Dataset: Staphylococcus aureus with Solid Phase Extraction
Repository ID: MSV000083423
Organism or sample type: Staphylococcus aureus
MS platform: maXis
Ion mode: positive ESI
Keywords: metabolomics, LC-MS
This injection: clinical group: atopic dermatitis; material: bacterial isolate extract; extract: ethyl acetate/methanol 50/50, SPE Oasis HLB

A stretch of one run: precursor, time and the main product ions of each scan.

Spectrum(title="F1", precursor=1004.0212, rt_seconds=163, peak_list=[(132.985, 24), (530.661, 18), (633.233, 5), (692.901, 16), (733.683, 18), (789.999, 11), (859.386, 8), (914.532, 14), (943.928, 37), (943.990, 100), (944.974, 19), (945.028, 40), (949.877, 7)])

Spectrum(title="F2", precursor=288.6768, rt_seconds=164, peak_list=[(110.070, 84), (116.071, 100), (117.069, 12), (136.163, 8), (206.973, 5), (223.155, 24), (234.128, 10), (251.129, 11), (251.154, 46)])

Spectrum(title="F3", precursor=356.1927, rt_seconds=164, peak_list=[(86.097, 12), (255.147, 11), (271.139, 25), (274.173, 12), (298.178, 11), (354.069, 10), (356.192, 100)])

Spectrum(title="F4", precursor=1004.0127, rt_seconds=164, peak_list=[(307.774, 4), (351.044, 9), (473.051, 10), (552.542, 12), (565.976, 7), (591.261, 8), (597.268, 10), (604.930, 6), (608.265, 7), (625.720, 3), (654.128, 5), (674.055, 7), (684.655, 16), (686.096, 4), (688.937, 9), (727.163, 5), (744.047, 13), (744.339, 9), (790.006, 14), (882.121, 7), (943.869, 5), (943.920, 18), (943.988, 100), (944.890, 7), (944.993, 33), (953.312, 7)])

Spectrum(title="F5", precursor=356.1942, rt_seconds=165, peak_list=[(112.032, 12), (174.083, 9), (230.148, 14), (271.142, 41), (296.113, 12), (337.193, 11), (356.195, 100)])

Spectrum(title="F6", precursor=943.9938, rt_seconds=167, peak_list=[(240.077, 5), (243.040, 3), (302.079, 5), (312.191, 6), (338.165, 10), (361.097, 7), (382.045, 5), (410.857, 5), (453.085, 6), (509.787, 5), (546.950, 4), (602.803, 4), (610.523, 8), (635.734, 5), (677.977, 6), (704.808, 11), (775.616, 5), (789.984, 3), (827.355, 5), (838.047, 4), (843.192, 5), (901.867, 4), (921.995, 2), (943.998, 100)])

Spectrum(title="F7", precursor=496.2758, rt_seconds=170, peak_list=[(115.051, 15), (115.080, 24), (162.099, 14), (183.145, 28), (194.900, 8), (226.119, 10), (250.177, 26), (251.115, 8), (251.159, 16), (266.117, 56), (317.060, 18), (321.133, 13), (328.217, 9), (334.142, 10), (351.144, 17), (351.204, 100), (352.206, 19), (354.910, 10), (379.155, 14), (379.195, 45), (380.188, 9), (431.957, 20), (450.272, 12), (458.252, 9), (470.883, 13), (478.259, 25), (493.214, 13), (494.229, 17)])

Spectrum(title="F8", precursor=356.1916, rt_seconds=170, peak_list=[(116.072, 8), (147.049, 8), (265.073, 9), (271.140, 6), (353.199, 8), (354.206, 11), (356.191, 100)])

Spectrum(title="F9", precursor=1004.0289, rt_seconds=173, peak_list=[(278.147, 7), (321.208, 7), (342.084, 8), (347.049, 9), (431.206, 11), (521.236, 5), (588.816, 3), (606.662, 5), (646.113, 7), (657.967, 9), (678.189, 5), (746.341, 9), (790.009, 9), (901.996, 5), (923.021, 16), (943.736, 7), (943.846, 4), (943.990, 100), (944.975, 10), (945.013, 13), (945.994, 6)])

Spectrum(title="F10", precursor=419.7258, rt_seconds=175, peak_list=[(155.077, 13), (157.132, 14), (183.152, 8), (213.088, 17), (217.129, 14), (230.110, 100), (230.145, 4), (232.116, 10), (242.182, 15), (253.143, 11), (266.098, 9), (267.788, 10), (302.152, 9), (315.200, 14), (337.219, 9), (342.146, 8), (351.066, 9), (352.159, 7), (365.215, 50), (374.934, 10), (375.215, 8), (399.188, 15), (403.033, 12), (419.728, 3)])

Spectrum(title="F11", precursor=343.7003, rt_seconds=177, peak_list=[(112.080, 9), (120.086, 7), (137.072, 11), (163.096, 10), (169.097, 8), (186.136, 11), (214.126, 24), (217.135, 9), (229.156, 100), (230.159, 29), (243.128, 4), (252.801, 14), (269.155, 6), (277.178, 7), (278.154, 13), (294.146, 5), (311.188, 22)])

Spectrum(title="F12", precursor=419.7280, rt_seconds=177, peak_list=[(130.047, 5), (133.058, 8), (141.067, 7), (155.081, 23), (171.088, 6), (195.118, 4), (213.092, 17), (217.125, 6), (218.120, 4), (223.144, 5), (226.149, 6), (227.168, 5), (227.182, 5), (230.081, 13), (230.111, 100), (231.120, 6), (240.170, 10), (245.129, 9), (262.119, 7), (302.133, 5), (320.200, 8), (337.223, 30), (349.129, 7), (358.819, 5), (377.030, 6), (399.175, 7), (399.213, 10), (417.169, 10)])

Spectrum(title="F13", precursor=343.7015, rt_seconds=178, peak_list=[(112.085, 5), (120.080, 7), (131.045, 7), (156.086, 6), (169.106, 13), (186.140, 4), (190.119, 6), (190.204, 4), (197.096, 24), (202.138, 5), (207.107, 7), (214.126, 38), (219.094, 6), (229.100, 5), (229.154, 100), (230.157, 45), (232.137, 6), (249.136, 6), (268.166, 4), (274.133, 6), (278.152, 7), (283.187, 6), (294.157, 6), (295.182, 4), (299.147, 7), (310.195, 6), (311.176, 12), (312.181, 5)])

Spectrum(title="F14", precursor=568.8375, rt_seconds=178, peak_list=[(129.102, 3), (181.131, 3), (195.079, 2), (198.126, 2), (213.091, 9), (215.138, 3), (224.142, 2), (226.120, 16), (227.125, 2), (228.170, 3), (230.113, 100), (231.119, 14), (232.947, 2), (243.155, 2), (279.158, 2), (312.167, 2), (313.149, 2), (320.195, 2), (329.181, 7), (339.202, 8), (340.205, 3), (356.239, 2), (422.266, 3), (468.240, 8), (469.247, 6), (470.299, 2), (567.333, 3), (568.837, 5)])

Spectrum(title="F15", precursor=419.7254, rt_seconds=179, peak_list=[(86.102, 5), (127.045, 5), (133.057, 12), (138.125, 5), (156.999, 4), (173.128, 3), (183.082, 5), (183.146, 18), (184.139, 6), (186.169, 3), (211.046, 4), (213.086, 8), (217.134, 14), (226.115, 4), (230.112, 100), (231.113, 25), (232.121, 4), (240.170, 9), (245.128, 15), (252.127, 10), (285.141, 4), (302.173, 4), (315.122, 4), (337.234, 8), (342.179, 6), (365.222, 13), (389.247, 3), (399.197, 5)])

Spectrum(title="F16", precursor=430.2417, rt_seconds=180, peak_list=[(159.062, 13), (173.136, 12), (216.118, 43), (217.126, 35), (219.137, 11), (230.102, 11), (242.138, 12), (245.129, 27), (252.170, 10), (310.114, 9), (337.212, 13), (356.198, 11), (357.795, 9), (359.200, 16), (360.356, 6), (362.247, 7), (364.171, 17), (399.222, 13), (407.208, 6), (415.116, 10), (418.208, 3), (421.053, 13), (424.913, 6), (430.240, 100)])

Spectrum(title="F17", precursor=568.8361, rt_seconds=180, peak_list=[(183.140, 25), (185.096, 18), (213.082, 12), (217.104, 16), (226.113, 19), (227.098, 18), (230.112, 100), (231.101, 11), (231.123, 22), (275.181, 16), (281.884, 15), (294.169, 15), (340.153, 17), (340.184, 15), (357.207, 15), (358.240, 14), (412.328, 11), (424.227, 17), (447.235, 13), (469.235, 20), (469.471, 6), (485.252, 9), (567.198, 15)])

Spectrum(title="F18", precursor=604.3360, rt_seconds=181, peak_list=[(147.073, 15), (164.113, 7), (173.129, 11), (183.137, 6), (215.079, 6), (226.116, 15), (227.128, 6), (228.169, 6), (231.097, 6), (248.127, 15), (301.146, 10), (308.200, 9), (321.935, 6), (340.155, 26), (341.159, 7), (343.194, 6), (391.234, 7), (409.252, 6), (425.239, 10), (436.206, 7), (453.206, 6), (453.240, 7), (455.252, 7), (458.255, 15), (537.304, 10), (555.313, 100), (556.319, 25), (557.315, 15)])

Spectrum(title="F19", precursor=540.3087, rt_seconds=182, peak_list=[(126.094, 6), (155.101, 8), (155.118, 10), (172.111, 6), (200.134, 57), (212.136, 7), (215.137, 100), (216.133, 10), (228.131, 33), (229.923, 13), (248.116, 7), (308.197, 10), (312.190, 6), (316.183, 7), (317.171, 7), (377.467, 6), (379.965, 7), (403.975, 8), (411.213, 7), (424.481, 7), (474.968, 7), (489.485, 12), (493.284, 8), (502.285, 11), (509.300, 6), (536.321, 8), (537.280, 10), (537.322, 7)])

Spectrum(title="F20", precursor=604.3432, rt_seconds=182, peak_list=[(102.053, 10), (136.074, 10), (173.128, 13), (195.106, 9), (213.111, 12), (226.117, 13), (227.109, 9), (227.130, 12), (231.097, 17), (243.119, 9), (248.121, 24), (266.122, 12), (308.202, 14), (309.192, 11), (312.167, 12), (338.183, 9), (340.156, 52), (409.252, 18), (410.248, 9), (440.256, 11), (453.238, 14), (454.243, 20), (508.975, 9), (511.287, 11), (551.308, 10), (555.307, 100), (556.313, 31), (557.315, 16)])

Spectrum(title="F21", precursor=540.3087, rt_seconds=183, peak_list=[(171.107, 6), (181.093, 8), (183.155, 10), (191.130, 7), (195.114, 7), (200.136, 30), (212.102, 6), (215.136, 100), (216.139, 20), (228.044, 5), (228.131, 7), (229.133, 7), (244.128, 6), (257.872, 6), (268.090, 5), (268.123, 8), (308.161, 8), (309.191, 7), (316.187, 13), (332.164, 6), (336.185, 6), (409.206, 8), (427.250, 7), (481.476, 9), (498.483, 12), (500.989, 6), (507.488, 9), (523.166, 6)])

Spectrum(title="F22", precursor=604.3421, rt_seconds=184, peak_list=[(147.074, 15), (155.088, 17), (170.038, 20), (183.146, 20), (199.130, 15), (205.105, 19), (215.142, 17), (226.115, 30), (243.107, 17), (248.119, 18), (265.179, 14), (295.150, 14), (298.172, 17), (299.890, 15), (303.209, 15), (312.187, 21), (340.162, 53), (357.172, 22), (408.229, 19), (409.215, 22), (420.170, 15), (427.241, 20), (453.234, 17), (458.255, 14), (540.281, 26), (555.319, 100), (556.317, 15), (557.314, 25)])

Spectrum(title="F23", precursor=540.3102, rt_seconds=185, peak_list=[(116.070, 14), (149.947, 9), (169.061, 9), (188.983, 9), (200.135, 43), (211.146, 17), (211.942, 11), (215.136, 100), (227.121, 9), (228.137, 24), (241.146, 9), (247.922, 10), (269.203, 9), (271.889, 11), (312.184, 12), (316.181, 16), (318.191, 13), (321.925, 11), (325.181, 10), (336.957, 8), (365.215, 8), (395.992, 10), (424.481, 13), (432.953, 9), (453.902, 9), (466.209, 9), (482.960, 11), (537.790, 9)])

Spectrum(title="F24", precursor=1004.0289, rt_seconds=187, peak_list=[(214.158, 14), (266.096, 13), (323.176, 8), (336.098, 12), (341.135, 16), (408.049, 12), (437.077, 8), (440.771, 17), (466.216, 9), (478.169, 9), (523.122, 9), (567.293, 10), (576.254, 11), (577.775, 9), (603.084, 8), (633.090, 11), (775.335, 8), (812.245, 9), (832.393, 12), (898.051, 8), (899.937, 12), (922.045, 12), (943.929, 17), (943.998, 100), (944.994, 20), (947.763, 7), (977.951, 9), (1002.503, 9)])

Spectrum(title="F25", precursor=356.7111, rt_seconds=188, peak_list=[(121.086, 21), (163.071, 20), (181.096, 16), (183.121, 34), (183.151, 23), (201.135, 25), (212.144, 16), (223.118, 19), (229.150, 100), (230.158, 28), (231.229, 6), (240.150, 36), (245.110, 22), (251.141, 34), (275.158, 24), (284.127, 38), (292.125, 19), (294.147, 20), (320.163, 28), (331.205, 20)])

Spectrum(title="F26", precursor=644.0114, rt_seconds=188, peak_list=[(106.047, 26), (174.129, 22), (195.147, 20), (200.115, 18), (212.138, 15), (215.136, 15), (229.115, 22), (235.120, 40), (250.096, 22), (266.124, 21), (278.144, 33), (296.155, 25), (297.129, 16), (298.172, 15), (324.174, 22), (331.158, 28), (332.159, 29), (336.157, 17), (346.144, 16), (352.198, 26), (363.180, 15), (392.152, 28), (412.212, 15), (428.209, 78), (529.272, 16), (628.252, 21), (641.381, 24), (644.011, 100)])

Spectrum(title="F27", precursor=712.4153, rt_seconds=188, peak_list=[(180.980, 16), (181.099, 10), (186.075, 11), (200.134, 11), (216.113, 25), (217.076, 20), (223.117, 14), (229.160, 26), (230.112, 16), (249.136, 20), (259.911, 12), (262.167, 16), (264.146, 22), (278.141, 15), (302.000, 11), (335.097, 12), (377.230, 15), (436.147, 12), (439.256, 16), (458.276, 11), (485.240, 11), (497.115, 11), (513.138, 17), (527.234, 10), (544.772, 17), (571.324, 13), (573.344, 17), (712.413, 100)])

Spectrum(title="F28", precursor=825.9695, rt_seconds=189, peak_list=[(194.860, 8), (232.926, 5), (245.888, 17), (263.898, 10), (265.904, 10), (272.926, 9), (274.173, 6), (283.989, 6), (318.917, 7), (339.899, 6), (353.873, 7), (358.886, 8), (373.897, 8), (376.150, 7), (447.919, 8), (463.216, 6), (543.962, 6), (552.862, 7), (559.809, 6), (569.357, 8), (572.307, 6), (581.925, 5), (602.897, 6), (644.023, 12), (693.940, 6), (694.922, 8), (824.159, 6), (825.971, 100)])

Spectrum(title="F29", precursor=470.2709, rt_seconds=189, peak_list=[(151.125, 20), (151.975, 12), (195.108, 32), (197.129, 16), (211.158, 39), (217.107, 17), (217.131, 100), (229.156, 62), (230.156, 13), (231.156, 20), (245.131, 39), (263.138, 14), (268.155, 17), (279.160, 40), (288.191, 16), (297.061, 6), (303.055, 16), (313.104, 11), (338.822, 10), (342.183, 17), (360.172, 19), (376.229, 81), (395.223, 15), (410.238, 15), (439.283, 12), (441.246, 11), (467.256, 24)])

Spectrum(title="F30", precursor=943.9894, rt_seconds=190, peak_list=[(244.124, 6), (378.216, 4), (398.170, 6), (423.317, 5), (453.199, 3), (483.710, 5), (522.863, 5), (600.233, 3), (601.078, 7), (640.329, 3), (641.166, 7), (732.358, 4), (775.477, 5), (789.997, 5), (810.473, 5), (821.868, 5), (869.409, 4), (912.437, 5), (932.203, 3), (940.551, 11), (944.000, 100)])

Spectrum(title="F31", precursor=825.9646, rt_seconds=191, peak_list=[(215.135, 19), (234.968, 17), (246.911, 13), (264.886, 11), (265.887, 15), (293.888, 10), (306.042, 16), (335.905, 10), (336.981, 10), (339.892, 12), (357.899, 27), (428.227, 13), (449.915, 23), (462.227, 12), (462.912, 11), (469.932, 10), (504.968, 10), (563.960, 16), (568.269, 10), (575.260, 14), (581.940, 11), (583.941, 10), (615.249, 13), (618.352, 15), (661.282, 16), (674.980, 19), (715.322, 18), (825.961, 100)])

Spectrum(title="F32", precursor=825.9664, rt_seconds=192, peak_list=[(175.980, 13), (195.071, 14), (215.133, 13), (231.939, 18), (235.973, 15), (247.883, 25), (252.081, 17), (255.017, 9), (261.056, 12), (269.114, 13), (269.863, 10), (292.121, 9), (312.832, 14), (317.176, 9), (337.856, 11), (337.891, 10), (341.154, 13), (342.182, 11), (359.036, 9), (378.206, 15), (469.926, 15), (549.570, 11), (561.938, 16), (569.264, 10), (583.925, 9), (619.749, 14), (723.995, 11), (825.959, 100)])

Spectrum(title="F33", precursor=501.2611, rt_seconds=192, peak_list=[(116.069, 4), (173.128, 3), (183.142, 5), (188.110, 2), (201.128, 3), (204.142, 3), (214.096, 3), (230.114, 100), (231.117, 9), (233.126, 4), (234.124, 3), (244.164, 3), (245.125, 5), (249.140, 2), (252.139, 6), (269.156, 2), (278.152, 3), (333.156, 3), (337.180, 4), (341.107, 2), (354.138, 3), (384.214, 3), (387.211, 2), (397.073, 4), (399.216, 3), (400.272, 2), (408.189, 5), (476.259, 3)])

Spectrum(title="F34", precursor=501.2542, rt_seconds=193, peak_list=[(116.067, 4), (133.058, 7), (155.081, 9), (173.127, 15), (183.151, 5), (198.124, 7), (205.132, 4), (213.088, 14), (217.130, 5), (223.142, 5), (229.131, 5), (230.111, 100), (231.122, 8), (233.101, 6), (252.136, 11), (253.118, 4), (261.129, 7), (274.160, 4), (286.175, 4), (325.183, 4), (326.209, 4), (337.225, 7), (338.222, 5), (343.177, 5), (365.211, 6), (387.188, 4), (399.203, 5), (409.201, 5)])

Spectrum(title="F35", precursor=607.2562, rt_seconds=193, peak_list=[(110.050, 9), (201.099, 11), (201.118, 9), (202.124, 11), (211.134, 6), (221.105, 5), (222.925, 15), (229.148, 8), (236.134, 7), (240.137, 7), (280.153, 6), (285.061, 2), (304.205, 7), (315.143, 6), (324.168, 4), (390.199, 11), (415.226, 4), (417.164, 8), (460.173, 16), (474.729, 3), (477.254, 11), (496.255, 5), (526.262, 6), (563.354, 5), (605.227, 7), (605.362, 8), (605.474, 5), (607.257, 100)])

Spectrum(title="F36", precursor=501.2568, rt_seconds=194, peak_list=[(86.093, 5), (116.068, 6), (173.013, 4), (173.126, 8), (183.147, 6), (201.119, 12), (211.141, 4), (213.084, 9), (215.139, 4), (230.111, 100), (231.115, 16), (232.111, 5), (233.126, 5), (237.048, 7), (245.123, 7), (252.081, 6), (252.137, 7), (261.113, 8), (323.126, 4), (328.211, 5), (337.220, 11), (340.190, 7), (341.153, 4), (440.261, 10), (447.236, 6), (463.265, 5), (469.249, 6), (497.270, 7)])

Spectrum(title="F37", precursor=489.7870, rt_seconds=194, peak_list=[(123.953, 18), (181.061, 15), (191.160, 21), (198.129, 39), (201.123, 27), (215.134, 13), (226.077, 11), (228.138, 12), (229.152, 51), (230.116, 17), (230.161, 16), (243.100, 23), (244.105, 15), (314.977, 19), (315.185, 11), (321.183, 11), (323.128, 15), (326.201, 100), (327.216, 37), (339.219, 18), (340.155, 43), (343.201, 12), (359.205, 13), (374.180, 11), (425.256, 10), (453.245, 35), (454.238, 12), (456.262, 15)])

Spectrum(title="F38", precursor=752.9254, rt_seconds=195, peak_list=[(184.158, 9), (213.112, 8), (215.138, 66), (216.145, 17), (226.124, 16), (229.156, 8), (242.186, 8), (243.104, 17), (296.158, 11), (308.190, 13), (312.173, 13), (313.170, 10), (317.180, 12), (340.162, 50), (425.241, 18), (426.223, 10), (453.240, 40), (454.243, 11), (523.253, 17), (540.279, 19), (550.279, 8), (595.362, 9), (625.377, 13), (636.361, 13), (638.360, 13), (639.356, 13), (653.363, 100), (654.348, 39)])

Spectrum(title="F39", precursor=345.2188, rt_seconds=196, peak_list=[(86.094, 4), (87.100, 6), (109.101, 4), (110.069, 22), (111.068, 4), (116.068, 13), (161.112, 3), (163.074, 4), (217.145, 3), (223.129, 3), (223.153, 15), (224.161, 6), (229.105, 5), (229.154, 100), (230.147, 8), (233.129, 6), (251.150, 51), (252.157, 3), (262.878, 4), (262.983, 6), (280.163, 4), (283.117, 5), (305.235, 3), (323.250, 5), (324.217, 3), (327.274, 4), (330.178, 3), (331.169, 3)])

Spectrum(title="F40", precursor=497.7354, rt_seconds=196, peak_list=[(116.069, 100), (136.077, 21), (167.043, 24), (204.118, 20), (221.134, 32), (230.113, 13), (233.121, 36), (236.056, 19), (244.128, 15), (245.110, 16), (252.137, 18), (254.145, 16), (260.149, 15), (261.123, 33), (263.098, 16), (270.119, 26), (338.222, 20), (357.127, 24), (359.127, 19), (376.185, 41), (390.121, 14), (418.041, 15), (425.157, 18), (425.719, 16), (435.866, 15), (436.064, 20), (459.981, 16), (479.210, 20)])

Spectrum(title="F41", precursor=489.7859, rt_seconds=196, peak_list=[(173.132, 42), (174.115, 13), (198.119, 10), (199.139, 27), (200.144, 19), (219.162, 9), (229.151, 67), (230.105, 13), (230.158, 40), (250.120, 10), (253.015, 10), (295.138, 22), (322.124, 13), (326.203, 100), (340.126, 17), (340.158, 44), (341.169, 10), (342.160, 9), (363.125, 10), (379.059, 17), (392.195, 12), (393.123, 11), (409.211, 16), (425.244, 18), (436.214, 19), (454.166, 9), (454.242, 16), (455.240, 10)])

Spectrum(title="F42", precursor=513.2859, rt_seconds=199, peak_list=[(121.082, 4), (126.057, 4), (164.108, 3), (171.148, 15), (172.156, 4), (174.128, 4), (195.102, 4), (199.076, 4), (199.142, 31), (200.142, 7), (209.095, 7), (227.092, 4), (228.156, 4), (245.112, 100), (246.115, 15), (247.126, 4), (248.177, 3), (319.069, 4), (334.210, 4), (342.177, 4), (358.224, 6), (373.166, 4), (414.232, 4), (427.257, 3), (454.171, 5), (455.256, 9), (456.259, 12), (472.289, 9)])

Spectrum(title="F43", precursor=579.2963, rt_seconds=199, peak_list=[(119.895, 3), (167.082, 4), (183.149, 5), (185.091, 5), (195.074, 4), (212.100, 6), (229.154, 100), (230.160, 14), (238.120, 3), (256.123, 5), (263.082, 3), (293.112, 3), (309.144, 4), (326.174, 3), (332.162, 4), (343.200, 3), (351.081, 3), (353.145, 3), (356.839, 3), (375.223, 3), (396.177, 3), (437.162, 5), (440.181, 3), (440.248, 33), (441.251, 7), (472.212, 3), (534.238, 3), (570.770, 3)])

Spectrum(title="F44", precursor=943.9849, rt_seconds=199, peak_list=[(156.077, 18), (188.134, 13), (243.062, 14), (266.089, 9), (279.223, 10), (295.197, 13), (320.981, 14), (341.201, 12), (343.881, 11), (381.015, 9), (417.061, 6), (437.164, 12), (552.665, 14), (602.247, 4), (603.278, 3), (654.301, 5), (672.308, 10), (710.850, 5), (711.974, 9), (820.220, 10), (845.765, 10), (884.955, 10), (891.945, 10), (938.438, 9), (943.994, 100)])

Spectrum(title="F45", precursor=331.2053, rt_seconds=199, peak_list=[(159.100, 7), (197.135, 3), (288.188, 9), (329.178, 16), (331.209, 100)])

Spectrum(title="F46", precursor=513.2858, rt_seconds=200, peak_list=[(156.095, 3), (171.149, 27), (172.148, 6), (194.119, 3), (195.112, 4), (199.109, 2), (199.143, 27), (208.107, 2), (217.130, 11), (227.104, 5), (233.167, 2), (245.112, 100), (246.115, 21), (328.158, 2), (342.179, 4), (355.169, 2), (356.137, 2), (358.205, 4), (373.163, 4), (374.153, 2), (404.884, 2), (414.220, 4), (427.268, 4), (455.259, 13), (456.268, 3), (472.294, 4), (473.288, 2), (486.268, 2)])

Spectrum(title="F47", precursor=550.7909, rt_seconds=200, peak_list=[(116.071, 8), (136.075, 5), (183.145, 6), (211.138, 3), (213.081, 11), (217.132, 9), (224.144, 3), (230.078, 5), (230.112, 100), (231.121, 4), (235.140, 18), (240.167, 4), (245.124, 8), (252.129, 5), (263.141, 6), (264.139, 4), (337.222, 19), (338.225, 4), (360.201, 4), (365.138, 4), (365.174, 3), (365.218, 9), (371.191, 3), (399.190, 3), (419.741, 3), (497.272, 2), (507.263, 10), (526.990, 3)])

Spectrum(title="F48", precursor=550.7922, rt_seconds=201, peak_list=[(113.966, 3), (115.963, 3), (116.076, 3), (136.075, 5), (155.072, 3), (183.148, 14), (198.134, 3), (199.106, 3), (213.088, 10), (215.135, 3), (230.113, 100), (231.114, 17), (233.127, 3), (235.143, 8), (241.178, 3), (245.128, 14), (247.137, 3), (252.131, 3), (254.159, 3), (263.134, 10), (337.214, 11), (342.177, 5), (365.228, 16), (366.225, 4), (399.205, 5), (420.231, 3), (497.277, 3), (545.958, 3)])

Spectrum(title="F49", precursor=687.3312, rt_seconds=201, peak_list=[(159.075, 8), (185.090, 16), (207.109, 7), (209.164, 7), (212.104, 21), (217.084, 18), (229.153, 100), (230.151, 12), (235.097, 10), (237.079, 8), (242.111, 7), (270.111, 8), (285.118, 8), (288.115, 29), (314.140, 10), (440.249, 77), (441.251, 14), (498.197, 8), (499.203, 8), (517.208, 16), (534.213, 10), (535.227, 7), (553.321, 21), (614.258, 7), (619.271, 14), (620.311, 10), (647.294, 9), (668.367, 8)])

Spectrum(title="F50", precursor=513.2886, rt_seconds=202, peak_list=[(84.045, 11), (101.073, 5), (120.077, 4), (167.122, 7), (171.148, 17), (172.806, 4), (173.121, 4), (174.129, 6), (180.110, 8), (183.151, 6), (195.109, 4), (199.143, 24), (217.131, 17), (245.061, 5), (245.113, 100), (246.115, 8), (247.107, 5), (257.031, 5), (261.161, 4), (297.126, 4), (306.144, 4), (331.213, 4), (334.165, 5), (342.128, 4), (342.181, 7), (343.192, 4), (427.279, 5), (483.823, 5)])

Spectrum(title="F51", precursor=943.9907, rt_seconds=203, peak_list=[(226.949, 9), (244.127, 8), (245.040, 6), (256.158, 7), (274.850, 9), (288.117, 7), (295.129, 6), (296.143, 7), (331.020, 6), (339.179, 5), (342.182, 13), (393.001, 7), (403.178, 9), (429.204, 6), (532.734, 9), (571.293, 6), (586.896, 6), (603.750, 7), (668.260, 7), (679.350, 9), (718.044, 7), (719.332, 6), (739.355, 10), (778.098, 11), (797.989, 9), (858.072, 6), (942.440, 7), (943.991, 100)])
